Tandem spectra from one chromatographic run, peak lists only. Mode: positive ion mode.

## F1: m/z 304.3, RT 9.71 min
mz,intensity
135.0,19
139.2,23
160.7,15
236.9,18
238.0,17
276.6,35
286.9,22
304.1,22
304.3,100
304.4,21

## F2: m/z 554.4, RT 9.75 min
mz,intensity
221.6,10
244.9,10
275.5,8
320.2,11
428.3,12
498.8,9
539.3,8
545.2,10
551.4,14
554.4,100

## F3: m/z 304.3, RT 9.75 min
mz,intensity
106.8,27
136.9,24
156.9,40
178.9,22
241.6,27
243.4,39
244.0,35
269.9,41
278.9,29
304.3,100

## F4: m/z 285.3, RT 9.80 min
mz,intensity
125.8,23
131.0,29
184.0,31
212.1,21
216.2,22
230.5,20
241.9,22
262.0,23
270.1,27
285.3,100

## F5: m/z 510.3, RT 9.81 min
mz,intensity
146.0,35
325.1,49
347.9,39
371.2,36
372.0,46
441.2,36
441.7,33
441.9,39
445.8,43
510.3,100

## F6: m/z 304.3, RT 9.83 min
mz,intensity
189.4,28
200.9,27
211.1,31
212.2,36
213.3,28
233.9,30
260.7,25
286.3,23
290.2,33
304.3,100

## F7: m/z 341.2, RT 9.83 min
mz,intensity
268.2,29
319.0,31
321.9,36
323.2,63
328.9,29
339.2,27
339.2,31
339.4,31
341.2,100
341.4,28

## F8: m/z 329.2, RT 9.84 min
mz,intensity
182.8,23
285.3,73
286.3,29
287.3,24
299.2,24
301.9,23
304.3,23
305.1,33
327.4,23
329.2,100

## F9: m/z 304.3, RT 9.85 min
mz,intensity
138.9,35
153.8,42
162.9,39
182.0,37
189.1,39
212.2,40
220.0,51
277.7,50
290.2,34
304.3,100

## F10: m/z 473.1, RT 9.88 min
mz,intensity
116.1,88
125.3,30
296.2,35
344.8,32
387.2,32
430.2,34
459.7,32
471.1,100
471.4,33
473.3,33

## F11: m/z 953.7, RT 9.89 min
mz,intensity
273.2,20
522.3,20
710.8,19
726.6,16
836.6,17
849.2,20
850.2,23
883.7,15
887.1,16
953.7,100

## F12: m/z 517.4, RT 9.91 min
mz,intensity
145.2,47
213.1,48
243.9,42
316.9,55
399.0,44
446.3,40
470.8,40
471.4,43
496.3,49
515.4,100

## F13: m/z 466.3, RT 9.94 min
mz,intensity
183.1,14
186.1,15
312.2,14
328.0,14
329.3,15
375.8,14
401.8,15
419.2,16
464.3,16
466.3,100

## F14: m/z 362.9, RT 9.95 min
mz,intensity
159.0,57
217.1,50
227.0,59
268.3,57
287.2,51
300.9,100
319.7,52
331.9,67
360.3,76
363.3,52

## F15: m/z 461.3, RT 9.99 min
mz,intensity
262.9,25
329.0,28
377.2,36
400.8,29
412.8,32
412.9,27
458.2,29
459.3,35
461.3,100
461.4,26

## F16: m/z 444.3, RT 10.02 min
mz,intensity
247.0,23
280.9,22
353.2,21
376.9,24
400.9,23
414.9,23
441.8,20
442.3,23
444.2,20
444.3,100

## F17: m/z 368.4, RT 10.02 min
mz,intensity
154.4,28
212.9,21
215.1,23
234.9,26
300.9,20
303.3,26
317.0,22
332.3,20
368.3,27
368.4,100

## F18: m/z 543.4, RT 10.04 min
mz,intensity
214.2,84
317.0,76
408.5,100
429.3,82
442.8,78
457.3,75
501.9,78
521.8,76
540.8,67
543.4,67

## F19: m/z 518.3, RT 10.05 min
mz,intensity
245.2,41
344.9,37
473.4,39
478.9,38
488.3,54
515.4,38
516.3,36
516.4,100
518.3,39
518.3,47

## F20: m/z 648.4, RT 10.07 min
mz,intensity
107.4,57
242.9,73
261.1,57
407.9,63
444.9,65
505.3,67
542.8,71
602.8,100
606.8,68
648.4,62

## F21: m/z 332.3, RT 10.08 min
mz,intensity
116.6,17
133.0,29
158.9,18
211.1,21
221.0,21
250.9,23
306.9,19
308.9,17
330.3,20
332.3,100

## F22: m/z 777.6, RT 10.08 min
mz,intensity
466.8,15
475.3,12
512.5,12
616.8,12
696.2,12
737.9,13
751.3,14
761.5,12
773.6,12
777.6,100

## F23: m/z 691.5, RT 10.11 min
mz,intensity
163.1,44
278.9,38
306.9,47
540.8,40
603.8,59
627.4,38
631.8,48
641.3,59
650.9,46
691.5,100

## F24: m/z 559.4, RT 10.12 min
mz,intensity
220.9,54
234.9,53
240.9,54
343.9,50
356.9,100
470.8,50
494.9,63
525.9,48
559.4,62
559.4,50

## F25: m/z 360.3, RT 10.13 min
mz,intensity
103.7,43
159.0,69
227.0,100
307.1,30
310.4,38
313.1,35
339.2,29
357.3,27
360.3,98
360.4,34

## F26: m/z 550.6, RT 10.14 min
mz,intensity
192.9,35
297.3,31
298.3,30
313.3,30
349.9,30
422.3,31
502.8,36
526.3,32
547.4,33
550.6,100

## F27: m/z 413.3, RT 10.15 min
mz,intensity
169.1,7
218.9,8
296.1,9
296.9,7
303.1,7
329.5,8
331.2,8
396.4,7
411.3,9
413.3,100

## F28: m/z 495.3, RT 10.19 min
mz,intensity
106.1,44
156.2,54
210.1,49
226.9,58
301.9,47
322.9,54
386.1,43
493.3,100
495.3,58
495.3,48

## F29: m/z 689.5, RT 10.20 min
mz,intensity
419.2,12
450.8,13
476.8,12
580.8,19
620.4,12
621.8,13
653.4,12
661.1,14
675.2,12
689.5,100

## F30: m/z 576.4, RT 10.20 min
mz,intensity
108.7,51
382.8,74
434.7,67
489.8,68
492.8,57
540.4,56
573.4,82
574.4,62
574.5,55
576.4,100

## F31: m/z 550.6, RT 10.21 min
mz,intensity
227.0,56
229.9,38
236.9,33
344.8,44
394.1,33
505.2,38
536.8,43
547.8,56
548.8,80
550.6,100

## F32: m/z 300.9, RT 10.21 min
mz,intensity
99.2,9
141.1,60
206.9,91
252.9,65
276.9,75
281.1,81
299.1,77
299.2,100
301.2,88

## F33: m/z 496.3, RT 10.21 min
mz,intensity
124.2,43
159.0,40
182.9,39
227.0,100
359.3,47
371.9,54
461.8,39
469.9,45
496.3,47
496.6,43

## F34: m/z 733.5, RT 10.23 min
mz,intensity
225.1,27
227.0,31
330.9,24
398.9,25
478.5,27
605.4,24
644.7,41
663.9,24
709.0,30
733.5,100

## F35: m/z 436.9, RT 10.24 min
mz,intensity
176.0,51
184.9,42
185.9,40
315.7,39
320.9,64
371.2,100
387.9,47
419.8,40
425.3,41
435.3,55

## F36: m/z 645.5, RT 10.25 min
mz,intensity
159.0,17
185.4,18
289.2,19
330.9,17
510.9,17
560.8,19
628.8,19
642.4,22
642.9,18
645.5,100

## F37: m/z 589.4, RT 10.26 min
mz,intensity
322.9,44
344.9,43
362.9,52
374.2,42
377.2,39
451.9,40
525.2,40
542.8,41
587.4,66
589.4,100

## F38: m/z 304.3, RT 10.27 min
mz,intensity
143.9,3
162.9,22
209.0,27
212.2,32
284.9,19
292.5,9
302.3,6
304.0,14
304.1,14
304.3,100

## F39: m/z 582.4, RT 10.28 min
mz,intensity
159.0,69
195.1,73
386.9,58
400.9,59
468.8,70
472.8,65
511.8,61
521.9,72
543.1,65
582.4,100

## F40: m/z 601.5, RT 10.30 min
mz,intensity
123.9,24
195.1,21
284.3,19
300.9,17
385.2,17
475.3,18
553.8,18
598.9,38
599.5,20
601.5,100

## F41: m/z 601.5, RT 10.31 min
mz,intensity
146.1,19
159.0,21
300.9,14
420.8,12
495.8,13
533.0,15
534.8,14
598.4,16
599.4,14
601.5,100

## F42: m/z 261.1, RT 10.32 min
mz,intensity
118.8,28
179.0,25
195.1,34
202.1,28
202.4,34
217.1,36
236.0,40
245.1,18
259.2,28
261.1,100

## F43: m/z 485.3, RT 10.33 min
mz,intensity
157.1,52
399.8,52
414.0,56
443.3,54
445.3,54
446.8,51
465.9,48
482.3,66
483.3,47
485.3,100

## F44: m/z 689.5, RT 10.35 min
mz,intensity
421.0,30
594.8,30
599.8,36
601.3,32
612.7,31
622.7,36
628.8,30
630.7,38
662.1,31
689.5,100

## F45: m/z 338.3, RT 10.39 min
mz,intensity
125.3,29
200.9,28
283.8,29
292.9,29
311.2,30
313.2,30
321.3,29
331.2,32
336.3,33
338.3,100

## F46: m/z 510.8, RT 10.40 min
mz,intensity
106.9,90
111.1,100
261.1,87
288.9,74
303.8,85
445.8,79
450.8,95
465.3,79
493.3,80
509.3,82

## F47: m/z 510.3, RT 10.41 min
mz,intensity
117.9,58
175.1,74
301.1,61
340.9,68
398.9,59
401.8,61
435.8,57
469.2,78
489.8,55
510.3,100

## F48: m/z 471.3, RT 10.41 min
mz,intensity
125.1,40
207.0,42
266.0,41
307.1,35
343.2,40
425.3,37
469.2,40
469.4,86
471.1,100
471.3,54

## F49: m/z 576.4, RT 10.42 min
mz,intensity
222.9,59
238.9,49
323.9,53
330.9,51
363.9,45
425.0,48
528.1,46
573.4,50
576.4,46
576.4,100

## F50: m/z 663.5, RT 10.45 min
mz,intensity
301.2,46
337.2,43
360.8,39
438.8,68
532.4,39
582.7,40
590.7,45
661.0,42
661.4,53
661.5,100

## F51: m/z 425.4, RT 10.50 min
mz,intensity
125.2,15
303.4,16
359.9,22
366.8,15
377.0,15
377.2,18
385.2,15
423.3,21
425.3,16
425.4,100

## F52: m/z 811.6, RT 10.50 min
mz,intensity
100.8,45
272.9,50
273.7,48
383.3,57
720.7,51
733.7,52
751.1,53
793.7,45
808.9,47
811.6,100

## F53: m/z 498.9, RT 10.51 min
mz,intensity
159.0,31
227.0,83
317.9,32
322.9,39
390.9,43
419.8,29
436.9,30
496.3,100
496.8,32
499.2,44

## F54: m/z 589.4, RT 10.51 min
mz,intensity
184.9,52
282.3,58
433.3,47
449.8,48
480.8,50
544.9,48
587.4,60
587.4,66
589.4,100
589.5,49

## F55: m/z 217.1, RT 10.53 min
mz,intensity
106.1,24
117.4,22
146.1,21
146.8,16
149.2,17
191.2,20
200.9,62
204.1,20
217.1,100
217.2,20

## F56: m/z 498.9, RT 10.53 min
mz,intensity
227.0,38
300.9,31
322.9,28
362.9,100
411.8,26
430.9,39
457.3,29
496.3,51
497.3,52
498.8,29

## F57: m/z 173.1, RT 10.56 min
mz,intensity
139.0,69
156.1,39
157.1,51
159.0,36
173.1,41
173.1,100

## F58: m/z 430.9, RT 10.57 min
mz,intensity
95.3,25
227.0,100
228.0,25
240.9,29
284.5,28
287.0,28
312.3,25
365.8,22
369.2,21
429.3,48

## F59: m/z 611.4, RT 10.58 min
mz,intensity
115.1,82
159.0,98
227.0,70
428.8,83
499.9,67
532.8,70
544.8,70
611.4,100
611.4,68
611.4,80

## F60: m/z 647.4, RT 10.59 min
mz,intensity
242.9,34
300.9,35
460.8,33
475.8,32
504.4,31
534.9,55
558.8,35
645.5,50
647.4,100
647.5,35

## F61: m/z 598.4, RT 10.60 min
mz,intensity
228.0,50
300.9,56
417.3,62
422.8,70
473.3,52
507.8,65
550.8,61
591.9,88
598.4,100
598.4,56

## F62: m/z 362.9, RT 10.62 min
mz,intensity
159.0,19
180.0,15
220.9,15
227.0,100
298.9,21
300.9,41
301.9,16
304.2,23
341.2,23
360.2,20

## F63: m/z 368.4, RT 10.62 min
mz,intensity
100.4,17
181.9,19
216.9,20
218.7,23
256.9,18
324.9,20
332.1,23
342.2,19
352.3,18
368.4,100

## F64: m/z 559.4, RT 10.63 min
mz,intensity
240.9,31
245.9,28
302.5,28
307.2,28
308.9,29
320.9,35
356.9,27
489.8,34
557.4,27
559.4,100

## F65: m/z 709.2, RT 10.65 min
mz,intensity
312.9,23
335.3,19
338.8,22
342.9,19
557.8,22
599.7,23
628.8,41
707.2,78
707.5,34
709.2,100

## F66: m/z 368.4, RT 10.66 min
mz,intensity
130.0,36
161.5,30
172.1,38
259.0,30
260.9,27
302.9,27
304.4,38
346.3,29
352.8,29
368.4,100

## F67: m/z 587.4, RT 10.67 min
mz,intensity
137.1,64
141.0,59
258.1,57
315.2,57
395.3,57
446.8,58
458.8,63
487.8,62
501.1,58
587.4,100

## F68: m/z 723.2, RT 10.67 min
mz,intensity
226.9,61
308.2,53
428.8,59
440.4,76
541.8,57
563.7,64
627.8,52
721.5,78
723.1,100
723.5,69

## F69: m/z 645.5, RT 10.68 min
mz,intensity
243.1,35
301.1,34
330.9,35
347.9,36
424.9,39
466.9,35
548.6,36
611.4,37
642.4,85
645.5,100

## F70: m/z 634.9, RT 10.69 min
mz,intensity
159.0,100
227.0,66
270.8,57
319.0,52
329.2,59
432.9,67
498.9,68
521.3,57
568.8,49
634.9,50

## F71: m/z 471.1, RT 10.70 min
mz,intensity
172.1,59
184.9,53
227.0,48
266.0,58
266.0,59
427.3,61
469.3,54
469.4,97
471.1,71
471.3,100

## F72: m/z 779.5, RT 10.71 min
mz,intensity
338.5,43
371.0,47
392.9,33
503.1,46
550.8,45
600.7,41
675.7,33
703.7,43
705.7,33
777.6,100

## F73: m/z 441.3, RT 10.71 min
mz,intensity
102.2,30
231.1,29
256.9,32
313.2,35
317.1,35
371.2,92
380.9,31
420.8,59
438.3,44
441.3,100

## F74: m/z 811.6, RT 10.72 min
mz,intensity
195.0,100
350.9,71
425.4,48
429.3,43
521.8,44
575.2,61
729.5,50
736.7,47
745.8,42
811.5,58

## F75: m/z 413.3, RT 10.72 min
mz,intensity
300.9,42
301.1,44
370.9,36
371.2,34
371.2,33
373.8,32
380.7,30
413.2,32
413.2,30
413.3,100

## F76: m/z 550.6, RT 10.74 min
mz,intensity
162.9,26
236.9,24
241.9,21
388.6,21
501.0,24
504.1,21
513.2,25
518.1,30
530.8,27
550.6,100

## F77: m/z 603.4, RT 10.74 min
mz,intensity
199.0,31
289.1,32
300.9,24
378.8,23
475.8,28
488.9,28
589.7,30
601.5,38
603.4,100
603.4,54

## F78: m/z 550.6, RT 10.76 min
mz,intensity
244.9,39
316.9,36
371.6,36
434.9,50
441.3,43
502.9,37
506.8,44
518.3,42
550.6,100
550.8,37

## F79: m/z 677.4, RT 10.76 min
mz,intensity
116.1,54
204.1,48
227.0,53
328.9,47
443.8,53
453.8,49
496.8,48
513.2,49
609.8,56
677.4,100

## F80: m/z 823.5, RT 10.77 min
mz,intensity
430.9,35
590.8,36
592.8,39
593.9,34
619.7,36
648.8,35
709.9,40
768.2,40
821.6,100
823.6,51

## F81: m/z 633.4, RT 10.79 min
mz,intensity
195.1,38
319.4,41
364.9,39
394.8,45
430.9,56
446.3,41
559.3,42
631.1,49
631.5,39
633.4,100

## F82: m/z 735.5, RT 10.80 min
mz,intensity
335.8,43
506.3,37
594.4,38
641.7,40
659.7,52
670.7,76
676.2,37
683.7,42
733.5,50
735.5,100

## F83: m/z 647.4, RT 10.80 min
mz,intensity
159.0,34
194.9,32
244.9,31
516.8,42
534.3,34
553.3,31
553.8,31
644.4,31
645.5,42
647.4,100

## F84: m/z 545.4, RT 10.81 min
mz,intensity
140.2,28
280.9,29
298.9,32
357.2,28
443.8,28
481.2,30
498.5,37
512.8,41
543.4,43
545.4,100

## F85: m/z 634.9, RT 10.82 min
mz,intensity
159.0,61
227.0,65
353.3,35
362.9,100
424.5,41
498.9,50
559.3,36
572.3,41
582.4,35
635.1,44

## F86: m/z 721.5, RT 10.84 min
mz,intensity
226.9,56
419.2,43
492.8,53
628.8,77
628.8,43
633.3,50
719.5,49
721.4,50
721.5,100
721.5,47

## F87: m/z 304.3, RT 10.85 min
mz,intensity
148.9,12
151.6,16
212.2,20
239.6,12
247.9,11
283.2,12
288.2,13
293.2,14
304.2,12
304.3,100

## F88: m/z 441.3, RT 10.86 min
mz,intensity
166.4,30
176.0,36
266.0,30
371.2,30
376.9,30
377.3,27
421.1,36
439.3,55
441.3,100
441.4,48

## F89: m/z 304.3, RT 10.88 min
mz,intensity
182.6,20
212.2,22
220.9,19
237.5,16
260.9,20
284.0,12
301.0,13
302.7,15
304.2,11
304.3,100

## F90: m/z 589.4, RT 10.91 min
mz,intensity
151.9,45
282.1,45
302.9,44
462.9,50
526.8,53
548.8,44
581.4,47
587.4,62
589.4,48
589.4,100

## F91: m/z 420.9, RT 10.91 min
mz,intensity
149.0,49
222.9,67
223.9,48
226.9,82
228.0,48
239.1,41
353.2,50
419.2,42
419.3,88
421.2,100

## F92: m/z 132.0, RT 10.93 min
mz,intensity
99.5,26
99.6,13
101.8,24
104.1,29
122.0,32
129.4,28
130.2,100
130.2,41
132.0,35
132.1,28

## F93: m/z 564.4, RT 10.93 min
mz,intensity
159.0,100
173.1,37
227.0,94
294.9,43
362.9,36
362.9,44
430.9,49
498.8,58
562.4,40
564.4,46

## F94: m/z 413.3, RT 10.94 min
mz,intensity
224.9,41
227.0,33
300.9,35
329.9,45
340.1,32
371.2,56
410.3,35
413.3,100
413.3,45
413.3,48

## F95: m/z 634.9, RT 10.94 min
mz,intensity
159.0,35
226.9,100
291.9,24
430.9,91
523.2,24
528.8,23
613.8,29
631.3,30
631.5,23
632.5,26

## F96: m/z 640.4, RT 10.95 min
mz,intensity
226.9,87
283.3,34
284.3,42
336.8,36
506.9,32
548.8,36
576.3,42
594.8,42
638.6,35
640.5,100

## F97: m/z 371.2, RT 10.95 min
mz,intensity
135.0,30
135.9,30
184.0,33
222.9,40
325.9,43
328.1,31
329.2,30
368.4,100
369.3,34
371.2,83

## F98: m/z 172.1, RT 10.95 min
mz,intensity
104.0,41
107.2,42
139.1,47
156.1,55
157.5,47
159.1,49
160.1,37
165.0,42
170.1,60
172.1,100

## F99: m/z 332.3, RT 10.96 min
mz,intensity
129.0,28
130.0,38
148.7,40
172.6,41
198.0,21
231.5,38
240.3,21
266.0,34
332.2,16
332.3,100

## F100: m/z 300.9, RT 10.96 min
mz,intensity
185.9,77
212.2,85
213.9,85
232.9,81
233.0,85
252.9,81
284.3,96
299.2,88
301.1,90
301.1,100

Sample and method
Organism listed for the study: Montastraea annularis
Acquired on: maXis
Study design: Microbial isolates associated with the coral Montastraea annularis were profiled by mass spectrometry for molecular networking. The runs include isolate extracts, a media blank and a solvent blank.
Method: maXis
Title: M annularis microbial community isolates
Keywords: proteomics
